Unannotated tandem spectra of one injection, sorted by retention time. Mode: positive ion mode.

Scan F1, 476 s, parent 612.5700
113.136, int 4
133.086, int 18
139.117, int 4
149.058, int 4
157.119, int 5
161.120, int 4
177.110, int 11
178.121, int 7
202.171, int 4
217.077, int 4
221.139, int 13
231.199, int 4
243.161, int 5
259.162, int 4
265.163, int 9
268.166, int 4
272.205, int 4
281.194, int 4
283.170, int 14
309.183, int 6
313.309, int 9
314.316, int 7
327.211, int 5
327.283, int 4
353.219, int 6
357.334, int 22
371.226, int 32
372.235, int 6
391.706, int 4
443.801, int 4
551.447, int 6
552.452, int 4
595.476, int 100
596.480, int 66
597.480, int 17
598.472, int 8

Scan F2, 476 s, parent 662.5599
117.090, int 32
145.068, int 37
145.123, int 100
147.115, int 37
174.142, int 32
178.113, int 41
201.127, int 41
212.178, int 41
214.961, int 32
233.180, int 34
241.104, int 34
248.078, int 32
261.154, int 37
277.217, int 36
283.151, int 44
313.176, int 32
317.268, int 46
319.301, int 39
328.215, int 37
333.306, int 34
338.104, int 32
366.140, int 58
384.339, int 34
404.223, int 58
407.170, int 34
433.354, int 39
465.341, int 36
610.521, int 41
625.452, int 36
627.412, int 51
642.519, int 37
649.536, int 36
659.534, int 90
660.302, int 36
660.471, int 37
660.824, int 37

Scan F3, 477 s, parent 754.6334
115.108, int 6
117.089, int 10
151.146, int 6
173.153, int 23
174.159, int 7
175.136, int 5
209.156, int 6
231.195, int 9
247.061, int 7
249.209, int 6
300.296, int 7
327.767, int 7
337.104, int 7
347.279, int 9
349.187, int 6
351.285, int 6
365.142, int 6
489.326, int 6
574.476, int 6
597.516, int 6
686.167, int 8
700.474, int 6
713.510, int 5
745.557, int 6
750.990, int 5
751.569, int 95
752.072, int 100
752.573, int 61
752.881, int 6
753.077, int 17

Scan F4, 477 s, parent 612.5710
133.086, int 9
177.111, int 10
221.136, int 5
265.164, int 7
313.310, int 12
357.335, int 12
371.227, int 11
372.232, int 4
507.428, int 3
551.456, int 4
595.478, int 100
596.483, int 36
597.480, int 10

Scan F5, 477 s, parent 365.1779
91.054, int 35
93.068, int 35
105.067, int 36
111.118, int 40
117.069, int 51
127.148, int 53
129.074, int 49
131.086, int 36
133.101, int 42
139.148, int 35
145.100, int 100
147.113, int 35
158.095, int 38
159.091, int 36
159.111, int 49
164.083, int 40
167.035, int 35
173.129, int 80
201.160, int 40
213.170, int 31
217.194, int 38
219.206, int 40
225.219, int 38
229.058, int 44
241.200, int 44
243.096, int 85
251.957, int 42
255.209, int 27
256.210, int 42
257.226, int 56
266.015, int 35
362.125, int 42

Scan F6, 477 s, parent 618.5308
155.141, int 58
161.116, int 85
191.187, int 58
223.995, int 76
300.718, int 73
319.148, int 67
367.228, int 64
372.223, int 70
421.382, int 61
437.357, int 64
531.957, int 73
551.970, int 64
554.449, int 70
555.301, int 58
558.943, int 58
567.289, int 76
598.486, int 49
598.539, int 52
615.409, int 100
615.505, int 85
616.500, int 58
616.963, int 52
617.028, int 58

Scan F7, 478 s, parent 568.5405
121.073, int 4
133.087, int 11
169.205, int 3
177.111, int 16
182.080, int 3
219.128, int 3
221.137, int 10
265.164, int 5
283.180, int 4
309.191, int 4
313.309, int 10
314.311, int 5
327.202, int 18
357.335, int 11
358.338, int 5
463.394, int 4
507.426, int 6
521.027, int 3
533.441, int 4
551.450, int 100
551.606, int 3
552.456, int 31
553.456, int 11

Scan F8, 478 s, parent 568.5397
133.086, int 15
134.089, int 3
177.112, int 11
221.137, int 6
309.191, int 3
313.308, int 13
327.202, int 26
328.206, int 4
357.335, int 10
358.339, int 3
463.398, int 3
551.453, int 100
552.455, int 33
553.458, int 7

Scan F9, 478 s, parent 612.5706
118.094, int 5
133.084, int 21
171.104, int 5
177.114, int 8
221.139, int 22
231.190, int 4
263.185, int 4
265.145, int 4
265.176, int 3
267.187, int 4
268.961, int 4
269.282, int 4
283.180, int 9
295.183, int 4
309.198, int 8
310.195, int 7
313.310, int 18
337.103, int 8
338.116, int 4
353.209, int 3
357.336, int 12
365.135, int 4
371.229, int 11
372.228, int 3
416.247, int 4
420.370, int 4
427.316, int 4
445.380, int 3
457.369, int 4
472.994, int 4
547.114, int 4
551.462, int 3
594.451, int 4
595.476, int 100
596.482, int 32
609.932, int 5

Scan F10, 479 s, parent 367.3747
129.073, int 3
133.102, int 6
145.102, int 4
159.115, int 4
209.139, int 3
243.098, int 5
247.245, int 5
365.136, int 100

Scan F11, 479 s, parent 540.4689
101.078, int 12
107.962, int 16
115.076, int 14
157.122, int 29
158.127, int 11
159.101, int 12
204.158, int 15
235.161, int 11
261.707, int 23
264.183, int 34
288.023, int 13
293.201, int 11
293.707, int 12
294.203, int 14
311.257, int 11
319.745, int 17
328.187, int 12
337.099, int 17
339.290, int 14
348.763, int 12
349.262, int 15
387.284, int 12
389.291, int 12
426.655, int 13
476.303, int 12
498.494, int 11
510.004, int 13
520.503, int 14
531.897, int 100
532.398, int 68
532.897, int 18
534.376, int 37
534.888, int 19
537.023, int 12
538.014, int 13
538.477, int 14

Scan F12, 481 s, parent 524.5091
133.085, int 13
177.112, int 10
221.139, int 6
283.175, int 18
313.309, int 10
357.334, int 4
507.425, int 100
508.428, int 29
509.430, int 5

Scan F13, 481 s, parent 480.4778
133.086, int 19
177.113, int 6
239.149, int 21
240.153, int 4
313.309, int 9
357.338, int 5
463.400, int 100
464.402, int 41
465.405, int 5

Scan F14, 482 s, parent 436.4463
133.086, int 14
177.112, int 8
195.122, int 46
196.126, int 6
313.308, int 9
419.373, int 100
420.377, int 29
421.380, int 6

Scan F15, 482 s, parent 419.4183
97.104, int 10
107.076, int 11
113.135, int 6
121.104, int 6
125.129, int 7
127.148, int 26
128.154, int 7
133.085, int 54
134.086, int 6
141.170, int 7
151.094, int 27
155.179, int 11
171.138, int 6
177.112, int 23
178.114, int 5
195.123, int 100
196.125, int 20
225.261, int 13
250.901, int 6
270.286, int 7
313.308, int 11
337.105, int 4
357.329, int 7
365.128, int 6
375.349, int 5
377.317, int 6
401.329, int 7

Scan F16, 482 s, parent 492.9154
115.111, int 22
117.091, int 16
173.153, int 47
175.135, int 24
179.011, int 12
185.133, int 26
214.155, int 20
231.198, int 28
232.131, int 13
233.175, int 12
234.177, int 14
243.176, int 31
269.718, int 20
270.214, int 17
272.194, int 18
289.243, int 16
301.217, int 16
301.721, int 13
427.309, int 13
427.349, int 46
455.341, int 16
456.353, int 16
481.871, int 92
482.372, int 66
482.873, int 20
484.347, int 100
484.847, int 37
485.351, int 28
490.383, int 43
491.383, int 25

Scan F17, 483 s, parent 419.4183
107.070, int 6
109.099, int 5
122.070, int 5
133.085, int 42
134.094, int 5
142.161, int 4
145.085, int 6
151.092, int 7
155.186, int 6
159.945, int 4
171.135, int 4
177.113, int 24
178.123, int 4
182.099, int 4
195.124, int 100
196.113, int 5
196.134, int 7
225.252, int 3
239.153, int 4
261.183, int 4
269.282, int 3
313.309, int 7
314.301, int 4
331.335, int 4
337.108, int 4
368.761, int 6
375.350, int 4

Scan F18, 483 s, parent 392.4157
97.100, int 3
113.132, int 5
127.147, int 3
133.086, int 32
151.097, int 88
152.100, int 6
225.256, int 3
313.308, int 7
375.347, int 100
376.349, int 23
377.352, int 3

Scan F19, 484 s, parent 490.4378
115.111, int 25
117.091, int 10
173.153, int 35
174.157, int 8
175.135, int 11
214.155, int 20
231.196, int 24
232.194, int 7
233.175, int 15
234.176, int 6
243.174, int 11
251.184, int 8
261.203, int 9
269.720, int 10
270.218, int 9
272.197, int 14
272.697, int 7
289.231, int 6
298.738, int 12
299.238, int 10
301.218, int 13
330.237, int 8
445.311, int 6
463.365, int 6
481.872, int 100
482.373, int 61
482.875, int 18
483.380, int 11
484.349, int 96
484.849, int 47
485.349, int 17

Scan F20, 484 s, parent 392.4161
127.146, int 4
133.084, int 30
141.170, int 4
151.096, int 100
152.099, int 6
225.256, int 4
313.310, int 4
375.346, int 76
376.352, int 17
377.356, int 4

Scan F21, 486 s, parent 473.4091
108.086, int 5
115.075, int 6
115.111, int 78
116.113, int 5
117.091, int 66
118.094, int 10
159.136, int 8
173.118, int 5
173.153, int 95
174.153, int 10
174.945, int 5
175.132, int 100
176.135, int 11
195.149, int 8
203.165, int 14
204.156, int 5
231.195, int 24
232.181, int 7
232.200, int 7
233.174, int 87
234.176, int 10
261.205, int 5
289.238, int 7
291.216, int 67
292.222, int 8
309.230, int 6
337.105, int 5
349.259, int 16
350.257, int 7
351.266, int 5
361.244, int 5
367.274, int 18
407.300, int 20
408.306, int 7
425.310, int 9
465.339, int 11

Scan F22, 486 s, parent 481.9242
115.111, int 55
117.090, int 28
173.153, int 100
174.156, int 16
175.134, int 14
185.134, int 24
193.144, int 6
214.155, int 31
231.195, int 52
232.193, int 12
233.174, int 21
241.201, int 15
243.176, int 26
251.183, int 9
269.719, int 27
270.221, int 14
272.194, int 21
289.238, int 29
290.238, int 11
291.215, int 18
298.740, int 17
299.243, int 13
309.227, int 7
327.763, int 7
347.280, int 19
405.324, int 18
427.300, int 7
429.281, int 9
445.310, int 9
480.394, int 7

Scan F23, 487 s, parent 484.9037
115.111, int 40
116.114, int 10
117.090, int 29
173.153, int 100
174.156, int 18
175.132, int 21
185.133, int 21
193.147, int 14
203.167, int 12
214.154, int 64
231.196, int 51
233.174, int 20
234.187, int 10
241.201, int 17
243.175, int 54
269.716, int 19
270.216, int 13
272.197, int 38
272.698, int 12
273.197, int 10
289.235, int 15
290.238, int 17
291.215, int 17
301.220, int 17
301.717, int 15
327.763, int 11
330.235, int 11
347.278, int 15
369.262, int 10
405.320, int 11
407.296, int 11
429.285, int 11
481.873, int 24
482.375, int 41
482.870, int 11

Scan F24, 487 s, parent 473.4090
108.081, int 5
115.074, int 14
115.112, int 69
116.114, int 4
117.091, int 65
118.094, int 16
145.121, int 8
166.125, int 7
173.153, int 92
174.157, int 10
175.133, int 100
176.136, int 17
195.155, int 6
203.162, int 6
231.194, int 17
232.190, int 13
233.175, int 69
234.178, int 13
261.210, int 7
289.240, int 8
291.216, int 44
292.217, int 9
309.227, int 10
310.225, int 5
331.248, int 6
349.261, int 32
350.262, int 11
367.269, int 5
368.270, int 5
407.300, int 13
408.298, int 5
425.310, int 6
426.351, int 5
453.353, int 5
465.340, int 8
471.383, int 6

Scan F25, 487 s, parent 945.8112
115.112, int 22
117.089, int 7
159.138, int 5
173.154, int 100
174.157, int 20
175.133, int 9
177.151, int 5
217.180, int 4
231.195, int 80
232.200, int 8
233.175, int 16
249.207, int 8
273.203, int 4
289.238, int 25
290.240, int 6
291.216, int 6
347.279, int 11
348.283, int 4
349.260, int 6
367.272, int 4
405.322, int 9
407.295, int 6
463.363, int 4

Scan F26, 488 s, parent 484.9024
115.110, int 66
117.090, int 13
173.154, int 100
174.156, int 18
175.131, int 22
185.134, int 30
214.155, int 57
231.195, int 54
232.199, int 15
233.174, int 33
241.201, int 11
243.177, int 48
251.186, int 12
269.718, int 19
272.196, int 33
272.702, int 9
289.238, int 39
290.240, int 15
291.219, int 14
299.241, int 15
301.219, int 10
309.228, int 10
327.760, int 13
330.243, int 10
347.280, int 13
369.265, int 10
371.243, int 23
406.326, int 10
429.282, int 12
445.321, int 9
481.873, int 25
482.372, int 28
482.882, int 12
483.370, int 9

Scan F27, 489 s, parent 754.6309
115.110, int 14
116.116, int 3
117.092, int 13
173.153, int 15
175.130, int 4
231.198, int 6
269.718, int 4
289.233, int 4
347.279, int 3
545.367, int 3
743.060, int 6
743.564, int 6
744.061, int 3
744.599, int 3
746.044, int 3
751.385, int 4
751.572, int 100
752.075, int 98
752.577, int 51
753.077, int 26

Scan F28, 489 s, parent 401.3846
93.068, int 33
117.066, int 69
121.097, int 37
129.065, int 31
133.102, int 39
134.103, int 31
141.067, int 39
143.084, int 31
148.104, int 33
152.118, int 31
159.081, int 39
161.094, int 30
161.129, int 30
172.125, int 36
173.141, int 37
179.093, int 30
184.125, int 36
187.104, int 30
189.128, int 33
195.171, int 31
215.177, int 33
217.194, int 33
219.206, int 36
227.178, int 30
233.913, int 41
264.179, int 39
271.212, int 33
272.294, int 34
275.228, int 31
283.091, int 34
291.264, int 100
292.268, int 31
295.241, int 36
368.353, int 31
379.738, int 42
399.349, int 37

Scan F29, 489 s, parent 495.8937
115.113, int 16
117.090, int 8
173.151, int 10
185.134, int 11
214.156, int 15
231.192, int 15
243.178, int 37
301.217, int 12
311.222, int 8
330.242, int 8
429.289, int 9
445.320, int 7
484.349, int 71
484.850, int 52
484.910, int 7
485.355, int 27
485.857, int 12
486.345, int 9
492.861, int 100
493.360, int 55
493.420, int 8
493.864, int 46
494.383, int 20

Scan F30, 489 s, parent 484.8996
102.070, int 13
115.112, int 33
117.090, int 27
141.112, int 17
173.154, int 100
174.155, int 11
175.131, int 33
179.130, int 10
185.134, int 18
204.146, int 11
214.155, int 51
215.124, int 10
231.162, int 16
231.196, int 24
233.173, int 15
234.182, int 12
243.174, int 16
244.173, int 10
251.178, int 10
269.711, int 23
269.734, int 10
272.197, int 23
272.702, int 13
272.934, int 13
289.235, int 18
298.735, int 10
328.259, int 10
328.760, int 10
358.295, int 11
429.281, int 11
465.386, int 16
469.381, int 14
481.874, int 23
482.372, int 38
482.870, int 15

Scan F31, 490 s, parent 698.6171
102.090, int 3
125.063, int 3
133.083, int 5
163.076, int 3
177.087, int 3
177.114, int 7
186.118, int 4
233.179, int 4
255.164, int 4
265.174, int 3
270.708, int 3
274.763, int 3
291.223, int 4
310.187, int 3
311.294, int 100
312.298, int 28
313.304, int 8
319.741, int 3
337.110, int 4
339.282, int 3
366.775, int 3
379.252, int 6
386.783, int 3
407.307, int 5
443.369, int 3
455.381, int 4
480.369, int 3
496.408, int 4
510.390, int 3
606.803, int 3
679.455, int 4
681.513, int 24
682.526, int 12
683.525, int 4
695.018, int 4
696.997, int 8

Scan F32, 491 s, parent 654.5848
133.085, int 8
265.166, int 3
311.295, int 100
312.298, int 24
337.104, int 47
338.107, int 20
339.109, int 5
637.491, int 30
638.496, int 17
651.433, int 4

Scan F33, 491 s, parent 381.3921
105.072, int 38
107.083, int 40
119.086, int 38
130.077, int 40
133.099, int 90
142.076, int 34
143.085, int 47
145.104, int 52
151.144, int 69
155.085, int 33
156.091, int 38
158.959, int 36
159.115, int 100
160.126, int 34
165.162, int 36
175.145, int 45
179.181, int 67
193.204, int 34
195.119, int 48
213.162, int 36
214.161, int 34
219.212, int 69
226.959, int 36
227.183, int 67
241.193, int 79
248.247, int 34
255.214, int 47
256.207, int 41
262.247, int 41
275.261, int 36
297.188, int 34
312.182, int 40
339.307, int 34
341.303, int 34
346.957, int 40
379.297, int 38

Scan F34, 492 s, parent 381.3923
105.071, int 100
109.103, int 47
117.066, int 41
119.084, int 42
123.116, int 28
131.087, int 54
132.091, int 28
133.101, int 72
135.114, int 54
139.148, int 29
140.156, int 29
143.083, int 59
145.101, int 94
146.102, int 48
147.116, int 56
159.117, int 54
160.116, int 42
173.135, int 35
177.172, int 28
199.146, int 46
200.150, int 28
201.165, int 46
213.162, int 39
215.174, int 67
216.179, int 28
227.185, int 40
233.229, int 41
234.228, int 34
235.242, int 55
241.191, int 32
255.209, int 47
261.257, int 46
262.267, int 66
275.273, int 40
297.251, int 36
338.104, int 35

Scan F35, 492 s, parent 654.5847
99.081, int 5
107.092, int 6
109.105, int 5
133.085, int 6
177.113, int 5
178.115, int 6
182.099, int 5
221.137, int 5
239.157, int 7
261.106, int 5
261.212, int 6
265.163, int 8
311.294, int 100
312.297, int 28
312.829, int 5
336.195, int 5
337.103, int 65
337.202, int 5
338.109, int 31
339.116, int 6
385.795, int 5
396.331, int 6
399.230, int 5
414.812, int 6
414.853, int 6
423.343, int 7
466.148, int 6
555.367, int 6
580.137, int 5
635.467, int 5
635.627, int 7
637.491, int 37
638.447, int 6
638.487, int 9
651.443, int 7
652.448, int 9

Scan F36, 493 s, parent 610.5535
133.085, int 8
177.112, int 5
311.294, int 100
312.297, int 20
313.303, int 9
327.200, int 3
337.106, int 3
437.337, int 3
549.431, int 3
593.460, int 40
594.465, int 15
595.474, int 7

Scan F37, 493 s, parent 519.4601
115.111, int 32
117.090, int 16
173.153, int 46
174.157, int 18
175.132, int 28
177.087, int 25
185.132, int 16
203.145, int 17
214.155, int 19
231.198, int 14
233.176, int 32
241.196, int 15
243.176, int 22
269.719, int 17
272.206, int 18
295.237, int 15
298.741, int 22
301.211, int 20
301.719, int 20
328.255, int 39
405.310, int 16
452.845, int 16
455.818, int 16
477.172, int 16
505.345, int 17
510.891, int 100
511.393, int 35
511.901, int 29
513.371, int 29
513.870, int 26
516.856, int 18
517.331, int 18

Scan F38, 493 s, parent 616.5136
99.044, int 100
109.102, int 62
112.082, int 54
131.106, int 64
151.036, int 49
155.087, int 54
165.077, int 64
190.119, int 51
193.130, int 64
234.177, int 56
263.114, int 56
277.717, int 54
283.261, int 62
303.130, int 49
309.276, int 51
329.246, int 49
331.166, int 82
344.204, int 54
421.333, int 59
427.333, int 56
429.361, int 54
445.366, int 41
461.362, int 77
485.358, int 51
497.382, int 41
542.367, int 49
596.509, int 62
613.408, int 49
613.449, int 41
614.403, int 49

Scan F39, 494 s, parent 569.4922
99.044, int 6
157.121, int 6
173.170, int 6
174.073, int 6
185.135, int 6
215.161, int 10
217.124, int 6
243.940, int 6
259.089, int 6
268.091, int 8
270.221, int 6
291.217, int 6
311.294, int 100
312.297, int 46
313.296, int 9
314.301, int 9
324.899, int 6
327.776, int 6
331.216, int 7
389.282, int 7
406.817, int 6
413.372, int 6
475.384, int 6
493.398, int 6
513.985, int 6
531.380, int 7
549.439, int 9
550.407, int 7
550.450, int 16
560.920, int 18
561.903, int 7
561.950, int 7
562.436, int 8
563.894, int 6
566.466, int 38
567.463, int 29

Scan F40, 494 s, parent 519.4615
115.074, int 11
115.112, int 31
117.090, int 28
173.152, int 51
214.151, int 18
231.193, int 24
233.171, int 26
243.177, int 12
249.206, int 11
269.721, int 9
270.219, int 12
272.194, int 8
289.237, int 15
298.745, int 13
301.214, int 18
311.294, int 49
327.758, int 12
347.278, int 9
385.794, int 10
405.323, int 12
455.826, int 8
485.341, int 9
505.404, int 19
510.891, int 100
511.393, int 68
511.889, int 31
513.367, int 59
513.869, int 30

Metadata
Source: Homo sapiens
Acquired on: maXis
Preparation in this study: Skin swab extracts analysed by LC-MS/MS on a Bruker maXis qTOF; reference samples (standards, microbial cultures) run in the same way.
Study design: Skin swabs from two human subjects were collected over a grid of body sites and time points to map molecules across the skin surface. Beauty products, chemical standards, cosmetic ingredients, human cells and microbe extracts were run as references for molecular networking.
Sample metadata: material: skin swab
Study: Topobiographical molecular analysis of human skin
Repository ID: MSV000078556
